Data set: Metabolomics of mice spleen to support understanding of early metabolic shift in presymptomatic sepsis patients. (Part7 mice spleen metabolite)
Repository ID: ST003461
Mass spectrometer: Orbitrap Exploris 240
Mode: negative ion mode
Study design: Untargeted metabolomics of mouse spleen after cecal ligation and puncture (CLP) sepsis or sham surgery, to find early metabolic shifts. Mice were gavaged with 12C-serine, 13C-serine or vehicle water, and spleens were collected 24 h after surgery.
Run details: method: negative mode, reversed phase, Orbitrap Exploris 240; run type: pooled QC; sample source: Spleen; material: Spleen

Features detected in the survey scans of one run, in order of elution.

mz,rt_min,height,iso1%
428.045,6.45,2.4e5,-
383.047,6.45,2.3e5,-
393.076,6.45,2.2e5,-
361.138,6.45,1.8e5,-
300.136,6.45,1.5e5,-
418.016,6.45,9.2e4,-
430.041,6.45,7.4e4,-
385.043,6.45,7.0e4,-
429.126,6.45,5.9e4,-
330.204,6.46,3.5e5,-
332.125,6.46,2.9e5,-
761.385,6.46,1.5e5,-
584.255,6.46,1.3e5,-
334.178,6.46,9.3e4,-
232.119,6.46,8.4e4,-
314.209,6.47,4.2e5,17
213.964,6.47,1.8e5,-
428.202,6.47,1.4e5,-
388.094,6.48,4.7e5,-
378.065,6.48,2.8e5,-
890.978,6.48,1.8e5,101
436.134,6.48,1.6e5,-
322.141,6.48,1.6e5,-
848.417,6.48,1.2e5,89
358.118,6.48,1.0e5,-
348.158,6.48,9.2e4,-
427.220,6.48,9.0e4,-
343.096,6.48,8.5e4,-
357.214,6.48,7.7e4,-
476.168,6.48,6.4e4,-
505.307,6.49,1.6e5,-
686.830,6.49,1.4e5,60
368.142,6.49,1.3e5,-
395.161,6.49,1.2e5,-
375.121,6.51,3.8e5,-
396.022,6.51,3.5e5,-
419.197,6.51,3.3e5,-
456.294,6.51,3.0e5,-
371.266,6.51,1.8e5,-
398.018,6.51,1.5e5,-
361.053,6.51,9.9e4,-
385.993,6.51,9.4e4,-
427.257,6.51,9.0e4,-
329.115,6.51,6.3e4,-
499.239,6.52,4.2e5,25
318.110,6.52,3.5e5,20
421.223,6.52,2.3e5,-
596.313,6.52,1.5e5,-
448.242,6.52,1.3e5,22
271.166,6.52,9.8e4,-
790.885,6.52,8.6e4,117
423.219,6.52,7.5e4,-
300.099,6.52,7.3e4,-
507.319,6.52,7.3e4,-
647.381,6.52,6.1e4,-
385.246,6.53,4.0e5,17
626.205,6.53,3.8e5,-
649.394,6.53,3.3e5,-
307.130,6.53,3.2e5,-
363.065,6.53,3.2e5,-
331.128,6.53,2.9e5,-
388.005,6.53,2.1e5,-
353.036,6.53,2.0e5,-
399.273,6.53,1.9e5,-
389.012,6.53,1.5e5,-
399.115,6.53,1.5e5,-
365.065,6.53,1.4e5,-
431.053,6.53,1.3e5,-
404.068,6.53,1.1e5,-
390.002,6.53,1.1e5,-
391.009,6.53,1.1e5,-
348.118,6.53,9.8e4,-
362.057,6.53,9.7e4,-
406.067,6.53,9.0e4,-
379.109,6.53,8.7e4,-
508.996,6.53,8.6e4,-
485.310,6.53,6.1e4,-
392.219,6.53,5.8e4,-
723.333,6.53,5.7e4,-
559.260,6.54,4.5e5,-
916.460,6.54,2.6e5,146
440.035,6.54,1.7e5,-
443.251,6.54,1.7e5,-
608.367,6.54,1.7e5,-
651.302,6.54,1.5e5,70
878.119,6.54,1.3e5,124
550.253,6.54,8.6e4,30
409.105,6.54,8.2e4,-
430.006,6.54,7.7e4,-
421.040,6.54,7.4e4,-
414.236,6.54,5.7e4,-
760.426,6.55,1.1e5,50
471.139,6.55,1.0e5,-
528.230,6.55,6.3e4,-
343.199,6.56,2.7e5,18
867.922,6.56,8.8e4,-
457.192,6.56,6.2e4,-
594.351,6.56,5.8e4,-
501.218,6.56,5.7e4,-
366.180,6.57,1.7e5,-
